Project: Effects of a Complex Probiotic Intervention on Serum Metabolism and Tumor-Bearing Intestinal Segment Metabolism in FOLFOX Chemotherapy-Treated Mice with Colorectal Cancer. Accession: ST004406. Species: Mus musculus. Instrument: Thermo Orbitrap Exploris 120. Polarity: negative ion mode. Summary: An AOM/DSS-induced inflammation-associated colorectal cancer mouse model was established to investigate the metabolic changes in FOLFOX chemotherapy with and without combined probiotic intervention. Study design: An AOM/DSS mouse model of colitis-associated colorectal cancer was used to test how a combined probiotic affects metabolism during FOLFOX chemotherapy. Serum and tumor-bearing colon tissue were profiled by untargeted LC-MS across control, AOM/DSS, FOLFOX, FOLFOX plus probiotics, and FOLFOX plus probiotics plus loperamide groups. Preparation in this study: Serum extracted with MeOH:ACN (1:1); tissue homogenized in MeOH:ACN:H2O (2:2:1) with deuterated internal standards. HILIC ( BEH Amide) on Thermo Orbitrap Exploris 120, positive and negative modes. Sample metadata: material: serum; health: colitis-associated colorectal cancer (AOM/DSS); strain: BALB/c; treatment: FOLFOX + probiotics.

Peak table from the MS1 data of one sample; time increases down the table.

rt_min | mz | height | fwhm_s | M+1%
0.36 | 399.219 | 1.6e6 | 3 | -
0.36 | 423.219 | 1.4e6 | 3 | -
0.36 | 466.306 | 8.8e5 | 5 | -
0.36 | 70.816 | 5.2e5 | 4 | -
0.37 | 581.453 | 1.8e6 | 6 | 54
0.37 | 605.452 | 1.6e6 | 3 | -
0.37 | 429.284 | 1.4e6 | 4 | -
0.37 | 575.442 | 8.4e5 | 3 | -
0.37 | 70.312 | 7.4e5 | 4 | -
0.37 | 599.442 | 7.2e5 | 3 | -
0.37 | 283.067 | 7.1e5 | 5 | -
0.38 | 415.214 | 1.4e6 | 4 | -
0.38 | 621.426 | 1.3e6 | 3 | -
0.38 | 597.427 | 9.2e5 | 3 | -
0.38 | 80.965 | 8.7e5 | 4 | -
0.38 | 417.266 | 7.1e5 | 3 | -
0.38 | 179.988 | 7.1e5 | 8 | -
0.40 | 239.200 | 1.5e6 | 3 | -
0.40 | 148.040 | 1.4e6 | 3 | -
0.41 | 315.195 | 1.6e6 | 3 | -
0.41 | 786.505 | 1.0e6 | 3 | -
0.42 | 129.019 | 1.8e6 | 3 | -
0.42 | 855.499 | 1.6e6 | 2 | -
0.42 | 116.928 | 1.4e6 | 14 | -
0.42 | 445.188 | 1.2e6 | 7 | -
0.42 | 205.034 | 1.2e6 | 3 | -
0.42 | 211.133 | 1.1e6 | 3 | -
0.42 | 222.990 | 9.9e5 | 2 | -
0.42 | 857.510 | 9.8e5 | 3 | -
0.42 | 901.542 | 8.0e5 | 9 | -
0.42 | 415.177 | 7.7e5 | 4 | -
0.42 | 205.159 | 5.8e5 | 11 | -
0.42 | 219.174 | 4.9e5 | 9 | -
0.43 | 333.205 | 1.4e6 | 3 | -
0.43 | 423.237 | 1.1e6 | 2 | -
0.43 | 265.179 | 1.1e6 | 3 | -
0.43 | 361.200 | 9.9e5 | 2 | -
0.43 | 421.221 | 9.2e5 | 3 | -
0.43 | 915.558 | 7.9e5 | 2 | 51
0.43 | 101.060 | 7.7e5 | 6 | -
0.43 | 263.164 | 7.1e5 | 3 | -
0.43 | 501.392 | 5.7e5 | 6 | -
0.44 | 187.133 | 1.8e6 | 2 | -
0.44 | 221.081 | 1.6e6 | 2 | -
0.44 | 819.551 | 1.4e6 | 7 | -
0.44 | 279.159 | 1.2e6 | 3 | -
0.44 | 555.439 | 9.9e5 | 5 | -
0.44 | 183.102 | 8.5e5 | 5 | -
0.44 | 813.513 | 7.6e5 | 3 | -
0.44 | 267.158 | 6.2e5 | 2 | -
0.44 | 119.016 | 5.1e5 | 7 | -
0.44 | 447.346 | 3.7e5 | 5 | -
0.45 | 767.528 | 1.6e6 | 3 | 44
0.45 | 443.173 | 1.5e6 | 3 | -
0.45 | 243.195 | 1.4e6 | 4 | -
0.45 | 791.527 | 1.4e6 | 3 | 55
0.45 | 865.640 | 1.3e6 | 6 | 45
0.45 | 311.221 | 1.2e6 | 3 | -
0.45 | 765.507 | 9.0e5 | 5 | -
0.45 | 155.107 | 7.6e5 | 5 | -
0.45 | 349.200 | 5.3e5 | 2 | -
0.45 | 789.510 | 3.3e5 | 7 | -
0.45 | 311.167 | 3.1e5 | 9 | -
0.46 | 129.010 | 1.6e6 | 2 | -
0.46 | 284.960 | 6.6e5 | 3 | -
0.46 | 870.676 | 4.8e5 | 5 | -
0.46 | 347.185 | 3.7e5 | 4 | -
0.46 | 197.117 | 2.4e5 | 5 | -
0.46 | 747.562 | 2.4e5 | 5 | -
0.46 | 84.620 | 2.4e5 | 5 | -
0.47 | 871.687 | 1.9e6 | 7 | 53
0.47 | 182.824 | 1.6e6 | 3 | -
0.47 | 783.479 | 1.6e6 | 3 | 51
0.47 | 864.508 | 1.5e6 | 4 | 47
0.47 | 838.481 | 1.2e6 | 4 | 44
0.47 | 242.048 | 1.1e6 | 3 | -
0.47 | 840.491 | 1.1e6 | 4 | -
0.47 | 155.001 | 1.0e6 | 9 | -
0.47 | 836.476 | 1.0e6 | 4 | -
0.47 | 160.842 | 1.0e6 | 2 | -
0.47 | 987.639 | 9.4e5 | 4 | 53
0.47 | 215.164 | 8.9e5 | 7 | -
0.47 | 184.822 | 8.8e5 | 3 | -
0.47 | 178.843 | 8.5e5 | 3 | -
0.47 | 180.841 | 8.0e5 | 4 | -
0.47 | 142.916 | 8.0e5 | 3 | -
0.47 | 868.522 | 7.4e5 | 3 | -
0.47 | 959.607 | 6.8e5 | 3 | -
0.47 | 174.055 | 6.6e5 | 3 | -
0.47 | 801.547 | 6.3e5 | 2 | -
0.47 | 286.958 | 6.3e5 | 3 | -
0.47 | 198.798 | 6.1e5 | 3 | -
0.47 | 140.918 | 5.9e5 | 4 | -
0.47 | 884.477 | 5.7e5 | 6 | 34
0.47 | 961.622 | 5.6e5 | 3 | 64
0.47 | 284.053 | 5.6e5 | 3 | -
0.47 | 271.976 | 4.7e5 | 4 | -
0.47 | 224.032 | 4.1e5 | 3 | -
0.47 | 529.424 | 3.9e5 | 5 | -
0.47 | 1011.640 | 3.7e5 | 3 | -
